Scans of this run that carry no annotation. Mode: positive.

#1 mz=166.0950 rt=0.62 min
Product m/z  Abundance
121.0907  3
120.0833  76
119.0792  7
118.0704  5
109.0521  2
107.0513  4
105.0483  15
104.0602  7
103.0563  100
102.0465  2
96.0568  3
95.0529  9
94.0690  3
93.0705  4
91.0545  14
79.0580  5
77.0422  7
69.8933  2
49.0158  2

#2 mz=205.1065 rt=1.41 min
Product m/z  Abundance
188.0744  8
187.1274  3
175.0690  4
171.0663  8
170.0585  23
160.0949  7
159.0921  12
155.0323  5
147.0611  16
146.0610  100
145.0813  6
144.0805  31
143.0750  49
142.0677  29
140.0559  4
132.0791  12
131.0628  3
130.0688  11
128.0557  4
119.0698  7
118.0670  62
117.0645  7
116.0536  3
115.0583  21
105.0704  6
91.0570  3

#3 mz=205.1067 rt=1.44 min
Product m/z  Abundance
188.0674  19
171.0698  4
170.0596  24
160.0909  10
159.0928  23
155.0703  16
147.0656  23
146.0613  93
145.0813  22
144.0822  63
143.0729  96
142.0677  61
140.0485  10
133.0519  4
132.0839  38
131.0654  6
130.0667  45
129.0495  5
120.0456  7
119.0686  19
118.0676  100
117.0584  45
116.0574  12
115.0545  61
95.0497  6
91.0559  14
84.9617  6
79.0013  6

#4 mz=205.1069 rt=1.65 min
Product m/z  Abundance
203.0421  4
189.0681  5
188.0725  28
182.1216  5
171.0669  7
170.0574  24
160.0745  7
159.0929  21
155.0587  6
147.0649  21
146.0606  90
145.0821  11
144.0802  69
143.0737  100
142.0671  57
132.0858  20
131.0724  16
130.0694  19
119.0658  6
118.0669  88
117.0627  24
116.0635  4
115.0545  55
110.0768  5
92.0598  5
91.0557  17
75.0966  4
74.0254  5

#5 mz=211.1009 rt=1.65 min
Product m/z  Abundance
197.0695  15
196.0638  37
195.0570  9
193.0793  10
183.0927  26
169.0660  12
168.0707  100
167.0581  16
166.0710  5
153.0703  6
138.1315  8
123.0883  9
110.0728  8
103.0533  9
98.0683  11
70.0639  11

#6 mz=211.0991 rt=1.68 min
Product m/z  Abundance
205.1185  9
198.0777  10
197.0605  20
196.0656  79
193.0683  19
184.0993  14
183.0924  80
181.1340  6
181.0739  18
169.0741  11
168.0707  100
167.0665  13
156.0739  9
142.0546  9
138.1317  19
70.0693  9

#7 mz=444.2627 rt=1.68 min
Product m/z  Abundance
371.7304  10
343.2106  9
329.1866  10
262.1012  9
256.9874  7
245.1522  13
244.1313  100
234.1304  9
231.1161  20
230.1165  43
229.1538  10
228.1332  8
196.0645  8
188.0660  19
185.1696  8
173.1308  23
159.0983  7
147.0791  33
146.0617  13
144.0748  8
131.0557  9
130.0564  14
128.1027  7
116.0706  11
87.0541  7
86.0964  16
84.0477  9
70.0693  9

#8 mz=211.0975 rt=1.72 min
Product m/z  Abundance
209.0816  4
204.1343  4
200.0658  3
197.0698  19
196.0647  75
194.0839  3
193.0777  10
184.0977  14
183.0922  48
183.0181  3
182.0810  10
177.1251  4
169.0780  18
168.1728  3
168.0697  100
167.0835  4
166.0634  3
154.0740  10
143.0824  6
142.0474  9
130.0656  6
118.0293  3
110.0733  5
103.0150  5
83.0168  4

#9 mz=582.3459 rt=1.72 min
Product m/z  Abundance
484.2449  9
483.2717  8
465.2429  8
441.1899  8
437.2415  7
437.0493  7
369.1919  8
368.1857  12
352.1662  8
351.1637  19
343.2393  21
342.1378  7
327.6859  7
281.1768  8
264.2321  9
257.1537  8
255.1522  10
254.1452  7
241.1367  7
240.1355  27
239.1501  8
215.1382  100
212.1011  14
192.1135  7
169.1330  9
130.1019  9
129.1028  72
84.0830  21

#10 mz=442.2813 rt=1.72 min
Product m/z  Abundance
386.7504  8
378.1494  6
329.1991  7
309.2266  6
245.1148  6
244.1303  67
235.1291  6
234.0683  7
233.0716  12
230.1147  100
227.1066  19
214.0882  5
213.0882  28
209.0940  7
200.1470  7
197.1358  14
185.1654  17
173.1288  24
169.1330  10
147.0808  23
141.0691  7
130.0524  12
129.1006  5
117.0756  6
115.0910  6
99.0939  5
86.0979  16
70.0663  6

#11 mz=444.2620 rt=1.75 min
Product m/z  Abundance
395.7013  4
363.1906  4
250.1270  5
245.1408  7
244.1307  100
234.0724  7
233.0720  9
231.1164  11
230.1161  97
229.1212  4
228.1004  5
227.8632  6
227.1071  18
226.1250  5
213.0862  13
201.1219  7
199.1054  4
197.1260  4
185.1596  8
174.1300  4
173.1293  37
169.1349  9
147.0775  13
130.0497  9
116.0753  7
86.0993  15
72.0844  9
70.0707  15

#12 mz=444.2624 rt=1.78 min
Product m/z  Abundance
357.2104  2
332.9446  2
246.1373  2
245.1345  11
244.1293  100
233.0795  2
231.1208  5
230.1155  24
227.1054  10
222.1265  2
214.0971  3
213.0900  11
201.1253  4
198.1228  3
197.1339  5
185.1625  5
183.1471  3
173.1301  20
171.1514  2
169.1356  3
148.0819  2
147.0770  30
130.0546  7
129.1003  2
128.1067  3
101.0704  2
86.0967  9
70.0674  11

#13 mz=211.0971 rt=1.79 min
Product m/z  Abundance
209.0628  2
197.0670  13
196.0644  55
193.0795  5
184.0959  7
183.2075  2
183.0934  26
182.0833  7
181.0738  12
174.1345  2
169.0724  27
168.0687  100
167.1573  2
167.0627  4
166.0676  2
165.1117  2
165.0298  2
155.0882  2
147.0896  2
142.0582  2
141.0537  6
129.1076  2
118.0568  2
110.0664  2
107.0581  2
95.0498  2
93.0472  4
84.9559  2

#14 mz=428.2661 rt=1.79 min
Product m/z  Abundance
365.1972  4
358.2509  3
270.1599  6
253.1296  4
246.1288  3
245.1296  17
244.1296  100
233.0688  3
232.1258  3
228.1168  3
227.1081  31
226.1152  7
217.1202  3
216.1248  3
215.1430  5
200.1285  3
198.1290  7
191.0456  4
185.1307  6
181.0999  5
157.1345  10
148.0730  3
147.0797  45
134.0276  3
130.0523  9
122.0724  4
86.0996  10
83.0632  3

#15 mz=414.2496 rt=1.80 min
Product m/z  Abundance
404.1903  9
326.1409  8
297.1493  8
280.9411  11
267.1094  10
266.1518  10
256.1607  9
245.1186  15
244.1298  100
227.1059  18
213.1221  71
197.0655  7
196.0647  10
181.1084  10
171.1215  8
169.1327  14
169.0581  8
166.0915  10
148.0575  12
147.0762  54
143.1202  13
134.0793  7
131.0631  11
130.0550  11
129.1076  9
98.1001  10
86.1003  21
70.0665  10

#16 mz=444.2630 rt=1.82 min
Product m/z  Abundance
431.1388  2
326.1778  3
282.1390  2
245.1342  15
244.1307  100
231.1209  4
230.1135  14
229.1279  4
228.1038  3
227.1037  23
226.1265  4
213.0891  6
201.1232  8
198.1228  6
197.1240  8
185.1018  2
173.1307  23
169.1377  13
149.0831  2
148.0780  3
147.0766  41
130.0527  9
128.1101  4
116.0729  3
87.0610  3
86.0974  8
84.0469  2
70.0681  4

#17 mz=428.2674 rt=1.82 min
Product m/z  Abundance
362.3040  2
352.2321  2
285.9958  2
252.1411  2
248.1110  2
245.1344  9
244.1317  100
229.1541  3
227.1080  11
226.1248  4
217.1082  2
215.1337  2
214.1188  3
185.1562  3
183.1471  2
181.0972  3
165.0380  2
157.1350  19
156.0820  3
148.0808  3
147.0797  38
130.0511  6
129.1438  2
126.0551  2
86.0994  10
84.0801  2
84.0361  3
70.0694  4

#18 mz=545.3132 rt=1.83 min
Product m/z  Abundance
527.2814  6
391.3008  4
332.1480  5
331.1658  13
316.1896  13
313.1483  9
298.1855  5
285.1603  5
283.1035  6
268.1379  4
252.1016  6
245.0782  4
244.1358  7
231.1200  10
230.1150  63
216.1433  9
215.1402  100
211.1416  9
207.0861  4
202.1177  15
199.1105  8
195.0736  9
186.1239  4
185.0844  4
169.1349  5
147.0791  6
119.0816  13
70.0694  4

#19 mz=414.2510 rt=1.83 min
Product m/z  Abundance
390.2675  8
299.1943  8
294.6843  7
253.0688  6
251.1560  6
249.0995  8
245.1325  24
244.1306  100
232.0968  6
227.1067  22
215.1337  5
214.1227  14
213.1218  46
203.1062  6
197.1282  9
171.1494  11
169.1274  8
162.0952  8
155.0921  8
147.0793  27
144.0827  7
143.1185  9
130.0560  15
129.0569  6
128.0668  6
86.0994  11
70.0699  18
69.0382  6

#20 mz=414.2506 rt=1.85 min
Product m/z  Abundance
370.1844  3
320.1145  2
318.1219  2
310.6628  2
246.1457  3
245.1312  7
244.1306  100
237.1178  3
236.1738  2
227.1032  19
220.1174  2
214.1245  6
213.1259  22
211.1344  3
209.1073  2
206.0419  2
199.1376  3
197.1284  3
183.1416  3
171.1395  4
147.0767  33
143.1228  10
130.0548  13
126.0695  3
116.0708  3
112.0884  2
86.0969  4
70.0660  8

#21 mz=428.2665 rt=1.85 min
Product m/z  Abundance
361.1042  4
316.1695  4
314.1698  6
290.1612  4
284.1235  5
283.1573  6
245.1309  9
244.1287  100
236.1150  4
234.0822  4
232.0873  4
231.1426  5
227.1060  13
217.1204  9
215.1347  5
213.1192  4
211.1356  5
203.1064  4
199.1182  5
197.1284  8
196.0917  4
189.0950  4
185.1280  7
147.0782  35
129.1005  4
116.0777  4
93.0473  4
86.1018  4

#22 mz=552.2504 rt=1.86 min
Product m/z  Abundance
486.2524  5
386.1737  7
366.1667  6
308.1849  10
268.1182  6
264.0868  6
245.1279  10
244.1319  19
235.2539  7
230.1247  5
229.1594  5
227.1133  5
223.1635  8
217.1264  8
204.1065  17
203.1028  100
200.1468  7
187.0680  25
183.0524  5
159.0746  7
147.0744  6
142.0473  6
137.0772  6
136.0783  50
133.0555  6
129.1005  7
86.0963  5
70.0695  6

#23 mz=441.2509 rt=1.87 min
Product m/z  Abundance
357.2477  19
323.1271  12
277.1615  16
270.1393  12
266.1625  12
261.1533  15
253.1198  16
245.1202  24
244.1274  100
236.1346  13
230.1160  13
227.1061  42
225.1006  12
211.1483  14
201.1263  16
198.1391  14
197.1302  69
185.1627  24
177.0656  12
173.1268  18
169.1327  76
167.1163  12
156.0742  12
155.0804  14
116.0708  15
115.0841  15
86.0957  21
70.0641  17

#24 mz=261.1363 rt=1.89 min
Product m/z  Abundance
257.1103  8
211.1046  9
209.1118  15
201.1397  9
189.0748  8
180.1148  8
175.0694  8
172.1217  10
171.0613  9
156.0740  8
155.0829  17
154.0727  47
147.0471  9
142.1003  10
137.0779  16
136.0767  47
120.0585  8
119.0539  14
118.0775  12
116.0707  20
114.0538  7
110.0763  21
107.0517  100
96.0467  19
93.0472  16
91.0530  16
84.0478  35
70.0641  10

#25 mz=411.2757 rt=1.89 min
Product m/z  Abundance
398.1772  3
336.1624  4
332.2239  4
326.1640  4
300.1626  4
261.1221  5
255.1619  4
245.1317  11
244.1297  34
237.1345  4
231.1170  4
217.1108  4
215.1337  5
214.1266  13
213.1252  100
203.1516  3
197.1294  7
184.1059  4
171.1459  13
168.0733  4
159.0824  4
147.0766  6
144.0750  3
143.1126  4
129.0641  4
128.1101  4
72.0843  10
70.0678  12

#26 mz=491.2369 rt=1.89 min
Product m/z  Abundance
427.2166  5
409.2044  7
392.1761  6
361.6976  8
342.1844  6
341.1843  21
295.1659  6
265.0715  5
263.1448  6
263.0658  21
261.1249  12
246.0458  13
245.1267  5
244.1381  9
230.1548  5
229.1572  100
217.1319  11
183.1597  5
183.0448  6
182.0467  73
181.0920  9
179.0897  6
171.0783  16
169.0581  7
164.0356  7
154.0476  6
152.0394  6
151.0899  8

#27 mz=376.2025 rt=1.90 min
Product m/z  Abundance
356.2631  10
294.1808  11
279.1284  24
265.1338  11
261.1377  11
236.1049  9
233.1274  100
229.1482  21
223.1727  10
218.0793  11
213.0818  9
203.1062  9
195.1465  9
185.1018  10
181.0646  9
179.1494  12
174.1009  13
155.0746  20
142.0699  11
137.0851  21
136.0769  95
129.1034  19
120.0527  10
116.0707  32
97.0801  9
93.0410  9
84.0828  11
70.0654  17

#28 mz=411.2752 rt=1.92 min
Product m/z  Abundance
372.7144  1
364.2354  1
359.7241  1
335.1696  2
296.2070  1
280.1190  1
272.1540  2
260.8027  2
244.1355  3
239.1015  1
215.1335  5
214.1278  14
213.1239  100
200.0653  1
199.1488  3
198.1329  2
197.1313  2
171.1514  12
169.1344  3
156.0739  3
155.0802  1
147.0741  2
136.0422  1
116.0717  17
98.0559  1
87.0541  2
72.0843  2
70.0694  4

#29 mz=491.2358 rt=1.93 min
Product m/z  Abundance
427.2091  3
410.1773  3
341.1871  6
263.0732  12
246.0461  9
244.1297  7
231.1512  3
230.1632  8
229.1563  100
227.1108  4
221.0654  5
217.1366  5
215.1367  6
201.1224  4
199.0755  10
183.1493  11
183.0469  11
182.0467  32
181.0655  3
171.0773  20
157.0719  4
154.0471  6
153.0667  5
147.0818  4
129.1003  3
126.0567  4
120.0806  3
70.0664  4

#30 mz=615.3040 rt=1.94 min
Product m/z  Abundance
467.2370  3
466.2185  6
369.1747  15
358.1460  6
351.1645  10
341.1777  2
340.1147  3
337.1797  3
325.6575  2
323.1651  3
301.1420  2
286.1434  3
272.1540  2
268.1344  3
249.1108  5
248.1175  10
247.1117  100
244.1366  3
240.1357  11
227.1070  4
222.1280  5
209.0895  8
187.1071  2
181.0996  4
150.0617  7
130.1093  2
129.1055  4
84.0841  4

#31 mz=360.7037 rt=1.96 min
Product m/z  Abundance
355.1605  28
319.1454  16
312.1245  13
289.1518  12
267.1185  21
252.1569  12
235.1137  25
234.1326  12
233.1368  14
231.1072  14
227.1191  27
226.1181  54
224.1736  15
223.1600  18
209.0617  23
207.1434  15
200.2186  13
181.0655  13
178.1391  14
176.1195  15
175.1452  13
172.0965  14
156.0791  20
129.1066  13
111.0783  15
110.0735  100
86.0993  18
84.0828  36

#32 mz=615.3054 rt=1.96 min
Product m/z  Abundance
597.2659  2
484.2364  2
466.2388  3
448.2213  2
369.1781  23
358.1442  3
351.1700  7
341.1800  3
340.1305  1
337.1914  2
333.1539  3
323.1739  3
309.1923  2
286.1403  4
249.1107  5
248.1145  10
247.1129  100
241.1431  3
240.1369  13
227.1084  1
223.1179  1
222.1271  5
209.0940  6
195.1068  2
181.0997  7
150.0583  5
129.1026  9
70.0665  3

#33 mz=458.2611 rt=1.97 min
Product m/z  Abundance
395.1682  9
373.1575  10
363.7246  9
356.1500  10
351.1561  15
350.1296  13
337.0978  10
326.1830  10
294.1810  17
292.1292  9
264.1023  14
245.1116  12
244.1630  16
240.1375  15
239.1508  10
229.1682  15
217.1187  81
215.1420  100
213.0906  9
203.1080  23
201.1306  9
167.0819  17
143.1202  22
131.1214  9
129.1004  33
110.0730  17
86.0987  31
70.0664  21

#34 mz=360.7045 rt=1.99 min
Product m/z  Abundance
338.1459  10
337.1472  12
319.1399  11
289.1626  11
253.1308  16
251.1574  15
250.1265  8
235.1154  10
234.1317  15
227.1189  19
226.1181  31
223.1529  12
221.1395  16
215.1429  8
197.1653  16
176.1196  45
156.0811  16
129.1035  49
116.0711  33
111.0783  10
110.0744  100
98.0622  9
93.0471  9
86.0973  16
84.0834  54
84.0442  16
83.0615  9
70.0666  9

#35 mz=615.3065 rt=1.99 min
Product m/z  Abundance
416.2086  5
391.1996  5
376.1555  9
369.1677  11
358.1368  6
351.1696  12
327.1314  5
286.1376  8
279.1170  5
268.1311  5
259.1276  5
249.1135  7
248.1142  16
247.1118  100
244.1269  8
240.1333  10
230.1130  8
227.1019  10
215.1424  7
214.1157  5
211.1415  8
206.1239  5
203.0905  7
181.0986  12
173.0846  5
171.1059  5
150.0600  12
129.1023  19

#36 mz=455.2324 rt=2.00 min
Product m/z  Abundance
428.2513  5
427.2299  6
403.2552  5
395.7133  5
392.2088  6
345.2093  5
338.1367  5
292.1401  7
268.1207  6
245.1104  16
244.1325  6
229.1428  5
226.1210  5
216.1461  12
215.1411  100
213.0933  6
209.0996  8
200.1375  5
195.0770  13
191.1160  6
152.0970  6
148.0652  6
130.0466  4
113.1027  6
110.0730  9
96.0466  7
84.0457  9
70.0675  8

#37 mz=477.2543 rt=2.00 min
Product m/z  Abundance
378.1297  11
376.1926  8
351.1919  7
306.6644  9
263.0553  8
262.1380  6
259.1583  12
249.0904  18
241.1460  7
230.1525  9
229.1541  100
215.1331  14
215.0473  7
214.0577  22
213.0630  7
201.1215  12
200.1375  7
197.1310  7
183.1591  6
171.0849  8
159.0743  6
157.1001  31
151.0653  6
150.0496  6
129.1003  7
113.0756  6
110.0730  13
70.0694  10

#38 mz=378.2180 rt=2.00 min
Product m/z  Abundance
341.2062  9
313.1162  8
312.1920  9
271.0930  9
266.1666  9
249.1314  8
245.0821  10
235.1463  39
233.1224  8
230.0715  7
227.1205  9
221.0827  9
220.0603  7
207.0125  8
200.0992  7
190.1179  10
185.1151  7
167.0501  9
145.0789  11
141.0612  9
137.0810  25
136.0769  100
125.1193  9
116.0706  9
108.0826  10
72.0843  9
71.0491  8
70.0640  11

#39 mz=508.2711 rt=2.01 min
Product m/z  Abundance
490.2375  8
459.3663  6
437.2017  6
420.2072  16
419.2003  30
404.2542  5
391.2087  50
385.2091  5
377.1576  5
361.6852  5
340.1970  9
296.1192  5
289.1084  5
265.1024  6
263.1472  11
254.1548  7
251.1558  13
232.1840  5
228.1199  7
227.1152  100
215.0774  6
209.1069  25
167.0913  6
156.0756  12
138.0673  5
136.0864  7
110.0732  70
86.0993  6

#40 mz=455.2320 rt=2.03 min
Product m/z  Abundance
391.2003  3
386.1236  3
338.1323  3
292.1324  4
284.1450  6
281.1167  3
245.1160  6
241.0883  11
225.1102  3
216.1457  15
215.1406  100
213.0834  5
205.1006  3
199.0963  3
197.1344  5
196.0776  3
195.0799  6
186.1093  3
185.1627  5
181.0967  7
169.1378  6
167.0842  13
155.0804  4
141.0993  3
120.0808  4
110.0799  3
84.0516  7
70.0695  7

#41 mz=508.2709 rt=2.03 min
Product m/z  Abundance
486.5336  4
437.2118  13
420.2091  6
419.2043  34
392.2148  13
391.2106  63
340.1995  4
326.7056  4
305.1728  4
273.1438  4
254.1514  5
251.1486  4
234.1294  6
228.1200  7
227.1162  73
223.1552  12
209.1052  13
197.1366  3
181.1103  5
170.0626  5
169.0583  7
166.0639  3
156.0763  4
143.1217  9
136.0740  5
111.0770  11
110.0748  100
86.0992  10

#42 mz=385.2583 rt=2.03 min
Product m/z  Abundance
340.6654  15
287.1754  23
286.1790  96
282.2036  14
272.1650  45
267.1350  23
266.1247  26
249.0998  15
245.1685  15
244.1679  23
235.1171  27
226.1547  17
225.1731  17
217.1301  16
215.1398  100
213.1057  19
211.1451  61
209.0907  15
207.1230  16
197.1334  22
183.1483  94
182.0975  23
169.1314  35
167.0834  14
155.0891  54
148.0885  14
127.0970  17
70.0684  63

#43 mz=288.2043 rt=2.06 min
Product m/z  Abundance
248.1353  5
243.1578  4
225.1775  4
219.1448  4
215.1342  5
214.1164  4
205.1740  5
180.1238  4
175.1096  11
174.1506  4
169.1083  4
151.0589  4
143.1113  4
132.0211  4
129.1079  19
127.0555  4
125.0698  4
118.0865  11
116.0752  6
112.0886  9
110.0734  8
87.1012  17
86.0971  100
84.0830  6
83.0576  4
78.9280  4
72.0845  10
70.0643  5

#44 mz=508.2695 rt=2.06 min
Product m/z  Abundance
490.2358  6
450.7202  5
437.2145  14
420.2068  7
419.2042  18
392.2185  11
391.2123  43
328.2171  5
314.1696  8
310.1355  6
265.1297  7
256.1345  7
254.1454  11
244.1354  6
242.0781  5
234.1179  6
229.1217  5
228.1151  12
227.1160  100
225.1668  5
211.1514  5
209.1038  19
156.0797  10
136.0757  6
120.0810  10
111.0778  13
110.0727  65
86.0986  18

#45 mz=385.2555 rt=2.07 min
Product m/z  Abundance
363.1788  24
315.1528  39
302.1641  24
301.1560  50
286.1839  41
272.1612  54
266.1245  89
259.1418  39
249.0949  28
245.1722  27
244.1707  66
237.1297  37
235.1258  23
229.1506  29
226.1564  27
219.1100  26
215.1410  100
207.1237  32
195.0765  55
183.1519  90
169.1398  31
167.0809  23
156.0824  22
155.0883  66
111.0720  22
110.0739  59
84.0830  31
70.0661  38

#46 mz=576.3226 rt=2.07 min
Product m/z  Abundance
573.3250  23
514.2889  12
429.2234  30
428.2135  39
376.1817  19
363.1743  33
332.1452  23
331.1617  33
323.1611  13
315.1611  28
314.1720  100
267.1369  16
266.1263  21
259.1387  25
259.0766  21
245.1303  31
244.1423  13
235.1231  25
231.1145  18
230.1172  22
229.1556  59
226.1244  22
218.1196  22
217.1206  85
216.1014  14
195.1114  18
183.1535  12
155.0877  21

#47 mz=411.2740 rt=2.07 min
Product m/z  Abundance
384.2102  7
377.1464  8
299.0710  11
285.0702  6
282.1826  8
257.1621  7
249.1404  8
244.1266  17
239.1121  7
232.0670  8
226.0775  8
214.2003  8
213.1270  100
209.1003  7
200.1471  9
199.1474  8
197.1317  10
184.0891  7
171.1561  13
169.1332  8
168.0738  19
164.0736  7
159.1070  6
150.0344  8
136.0753  13
116.0729  18
72.0845  22
70.0578  10

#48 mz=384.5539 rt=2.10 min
Product m/z  Abundance
315.1573  36
300.1451  24
267.1322  31
266.1286  62
259.1396  59
249.1012  30
244.1685  85
237.1339  30
235.1169  86
229.1535  21
226.1515  30
217.1303  39
215.1403  71
196.0627  36
195.0794  37
185.0913  28
183.1501  40
181.1004  26
176.0826  22
167.0833  73
155.0910  75
127.0902  23
111.0786  28
110.0755  100
86.0981  38
84.0472  33
83.0633  24
70.0676  62

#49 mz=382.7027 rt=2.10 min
Product m/z  Abundance
363.1766  30
328.1455  14
310.1465  15
292.1335  15
286.1855  21
266.1287  74
259.1384  55
245.1586  15
244.1675  94
237.1269  15
235.1177  18
226.1547  40
217.1324  61
215.1403  40
209.1237  23
207.1206  15
196.0728  28
195.0768  49
182.0815  14
169.1344  21
167.0849  49
155.0918  49
147.1186  13
127.0881  19
110.0725  100
102.0598  17
84.0451  21
70.0672  20

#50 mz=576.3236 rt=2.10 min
Product m/z  Abundance
573.3060  10
545.3225  12
500.2334  11
428.2214  17
419.7238  17
405.7123  13
391.1717  12
363.1787  45
331.1619  19
315.6594  11
315.1631  41
314.1719  100
266.1255  26
259.1317  23
249.1017  11
245.1321  15
237.1251  10
235.1195  31
229.1566  14
226.1198  11
221.1164  12
217.1217  61
215.1373  10
183.1510  15
155.0947  18
120.0840  10
110.0737  34
70.0668  11

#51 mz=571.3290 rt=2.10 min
Product m/z  Abundance
428.2077  4
358.1793  3
343.1971  3
342.1925  3
329.1788  10
324.2009  3
305.1691  3
270.2129  3
259.1327  4
247.1321  3
244.1356  5
243.1366  22
242.0582  3
231.1266  10
230.1144  100
225.1258  4
217.1306  4
216.1425  12
215.1404  43
213.0871  11
203.1066  4
197.1246  6
195.0795  3
183.1475  5
171.1200  4
167.1742  3
133.0634  5
129.1006  7

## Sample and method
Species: Pseudomonas aeruginosa
Mass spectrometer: microTOF LC
Genotype: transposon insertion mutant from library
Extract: ethyl acetate/methanol
Strain: PA14
Data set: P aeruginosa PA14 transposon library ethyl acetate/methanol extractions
